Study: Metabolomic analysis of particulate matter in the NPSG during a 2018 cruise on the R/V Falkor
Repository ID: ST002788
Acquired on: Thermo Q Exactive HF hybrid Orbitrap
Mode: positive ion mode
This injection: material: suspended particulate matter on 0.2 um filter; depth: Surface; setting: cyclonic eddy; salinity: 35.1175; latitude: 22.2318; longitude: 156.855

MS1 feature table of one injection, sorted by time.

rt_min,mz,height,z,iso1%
16.90,275.149,4.0e4,-,-
16.90,287.149,3.6e4,-,-
16.90,183.033,3.5e4,-,-
16.92,167.047,1.2e5,-,-
16.92,184.057,3.8e4,-,-
16.93,90.055,3.5e4,-,-
16.95,94.546,1.9e5,-,-
16.96,279.159,4.0e4,-,-
16.96,160.012,3.7e4,-,-
16.98,112.051,5.2e4,-,-
16.98,352.197,4.9e4,-,-
16.98,196.097,3.6e4,-,-
16.98,249.185,3.6e4,-,-
16.99,175.112,4.3e4,-,-
16.99,145.934,3.7e4,-,-
17.01,96.089,3.8e4,-,-
17.04,158.027,3.5e4,-,-
17.06,126.041,1.4e5,-,-
17.06,299.149,4.0e4,-,-
17.06,360.202,4.0e4,-,-
17.09,165.114,3.9e4,-,-
17.09,241.004,3.8e4,-,-
17.09,202.108,3.6e4,-,-
17.10,222.057,6.3e4,-,-
17.10,127.112,4.9e4,-,-
17.10,246.134,4.2e4,-,-
17.10,277.199,3.8e4,-,-
17.10,334.222,3.8e4,-,-
17.10,73.077,3.8e4,-,-
17.12,243.207,3.9e4,-,-
17.16,165.064,7.2e4,-,-
17.16,119.069,3.5e4,-,-
17.24,196.133,4.6e4,-,-
17.24,91.030,4.2e4,-,-
17.24,406.243,3.8e4,-,-
17.24,366.212,3.5e4,-,-
17.25,227.018,1.0e5,-,-
17.25,192.102,4.8e4,-,-
17.25,338.217,3.8e4,-,-
17.25,337.205,3.5e4,-,-
17.27,94.546,1.9e5,-,-
17.27,130.967,8.5e4,-,-
17.27,167.071,3.8e4,-,-
17.27,229.107,3.8e4,-,-
17.27,294.155,3.6e4,-,-
17.28,314.997,7.9e4,-,-
17.28,350.181,4.6e4,-,-
17.28,87.045,4.3e4,-,-
17.28,280.176,4.0e4,-,-
17.30,126.091,3.9e4,-,-
17.31,253.180,4.0e4,-,-
17.31,220.118,3.5e4,-,-
17.35,325.201,4.0e4,-,-
17.35,173.117,3.8e4,-,-
17.36,191.107,3.9e4,-,-
17.36,256.264,3.7e4,-,-
17.36,272.185,3.6e4,-,-
17.36,90.055,3.6e4,-,-
17.42,214.144,4.7e4,-,-
17.42,139.087,3.7e4,-,-
17.42,335.189,3.5e4,-,-
17.45,328.978,4.8e4,-,-
17.45,257.933,4.5e4,-,-
17.45,141.014,3.6e4,-,-
17.47,261.133,3.7e4,-,-
17.50,144.052,3.7e4,-,-
17.53,140.004,1.1e5,-,-
17.53,232.984,5.7e4,-,-
17.53,143.030,3.8e4,-,-
17.53,216.123,3.6e4,-,-
17.54,94.546,1.8e5,-,-
17.54,184.075,4.8e4,-,-
17.54,104.908,4.1e4,-,-
17.54,105.954,4.0e4,-,-
17.56,190.957,4.9e4,-,-
17.56,297.170,3.6e4,-,-
17.57,101.985,7.1e4,-,-
17.61,221.117,3.9e4,-,-
17.62,143.067,3.5e4,-,-
17.67,284.988,8.1e4,-,-
17.68,152.036,8.8e4,-,-
17.68,233.981,6.9e4,-,-
17.68,228.159,4.0e4,-,-
17.68,117.103,3.6e4,-,-
17.70,200.042,1.1e5,-,-
17.70,332.170,3.9e4,-,-
17.70,232.191,3.8e4,-,-
17.70,374.217,3.8e4,-,-
17.70,253.180,3.5e4,-,-
17.71,95.050,6.5e4,-,-
17.71,418.243,3.5e4,-,-
17.73,231.983,2.1e5,-,-
17.77,396.970,5.1e4,-,-
17.79,141.014,3.7e4,-,-
17.80,192.062,1.3e5,-,-
17.82,313.000,2.7e5,-,-
17.82,94.546,1.6e5,-,-
17.82,240.022,1.2e5,-,-
17.82,270.012,5.3e4,-,-
17.82,119.069,4.0e4,-,-
17.85,173.993,6.8e4,-,-
17.85,496.918,4.6e4,-,-
17.87,167.143,4.0e4,-,-
17.88,158.015,1.3e5,-,-
17.88,159.016,3.6e4,-,-
17.93,157.980,6.9e4,-,-
17.94,112.087,4.0e4,-,-
17.94,149.133,3.6e4,-,-
17.96,95.050,6.4e4,-,-
17.99,231.116,5.6e4,-,-
18.00,153.033,1.1e5,-,-
18.00,98.995,7.1e4,-,-
18.02,94.546,1.8e5,-,-
18.02,95.050,6.3e4,-,-
18.02,241.004,3.8e4,-,-
18.06,154.005,4.0e4,-,-
18.06,261.133,3.7e4,-,-
18.08,107.050,3.5e4,-,-
18.09,85.077,1.3e5,-,-
18.09,103.087,1.1e5,-,-
18.11,212.986,6.7e4,-,-
18.11,247.961,4.4e4,-,-
18.11,304.212,3.6e4,-,-
18.13,171.959,9.2e4,-,-
18.17,142.054,1.5e5,-,-
18.17,183.078,3.8e4,-,-
18.17,352.233,3.6e4,-,-
18.17,266.160,3.6e4,-,-
18.20,94.546,1.8e5,-,-
18.22,184.057,3.9e4,-,-
18.26,157.028,1.6e5,-,-
18.26,240.998,9.2e4,-,-
18.26,271.008,5.6e4,-,-
18.26,267.977,5.6e4,-,-
18.29,273.133,3.5e4,-,-
18.34,251.128,3.8e4,-,-
18.35,140.015,3.6e4,-,-
18.35,117.103,3.5e4,-,-
18.39,112.062,5.2e4,-,-
18.40,367.094,1.7e5,-,-
18.40,125.986,4.9e4,-,-
18.40,96.056,3.7e4,-,-
18.42,140.997,4.8e4,-,-
18.42,223.097,3.7e4,-,-
18.43,309.041,1.2e5,-,-
18.43,140.067,4.4e4,-,-
18.43,145.934,4.4e4,-,-
18.43,167.071,4.2e4,-,-
18.43,245.139,3.7e4,-,-
18.43,352.197,3.5e4,-,-
18.46,199.006,1.4e5,-,-
18.46,102.067,3.7e4,-,-
18.48,420.259,3.7e4,-,-
18.49,143.040,4.4e4,-,-
18.49,60.058,3.9e4,-,-
18.51,95.050,7.5e4,-,-
18.54,406.244,4.1e4,-,-
18.55,237.987,2.0e5,-,-
18.55,130.933,5.3e4,-,-
18.57,172.133,7.6e4,-,-
18.57,158.027,4.0e4,-,-
18.57,143.107,3.7e4,-,-
18.57,299.149,3.7e4,-,-
18.57,350.181,3.5e4,-,-
18.60,136.022,4.1e4,-,-
18.62,137.060,3.7e4,-,-
18.62,140.107,3.6e4,-,-
18.63,238.988,8.0e4,-,-
18.63,212.938,4.7e4,-,-
18.65,169.046,5.6e4,-,-
18.65,396.970,4.1e4,-,-
18.69,352.233,4.0e4,-,-
18.72,94.546,1.7e5,-,-
18.83,95.050,7.1e4,-,-
18.84,228.159,3.8e4,-,-
18.86,186.961,3.8e4,-,-
18.88,167.013,1.5e5,-,-
18.88,75.100,1.3e5,-,-
18.88,253.180,3.5e4,-,-
18.91,141.139,4.1e4,-,-
18.91,223.021,3.8e4,-,-
18.91,173.117,3.6e4,-,-
18.95,253.965,1.0e5,-,-
18.95,105.043,3.6e4,-,-
18.97,255.962,3.8e4,-,-
18.97,165.127,3.5e4,-,-
18.98,94.546,1.5e5,-,-
18.98,223.987,8.5e4,-,-
19.00,95.050,6.4e4,-,-
19.03,221.023,1.3e5,-,-
19.05,113.108,2.5e5,-,-
19.05,139.123,2.3e5,-,-
19.05,195.974,1.9e5,-,-
19.05,84.012,1.7e5,-,-
19.05,244.024,1.5e5,-,-
19.05,100.113,1.4e5,-,-
19.05,140.082,9.6e4,-,-
19.05,112.087,8.8e4,-,-
19.05,239.985,8.6e4,-,-
19.05,102.067,7.8e4,-,-
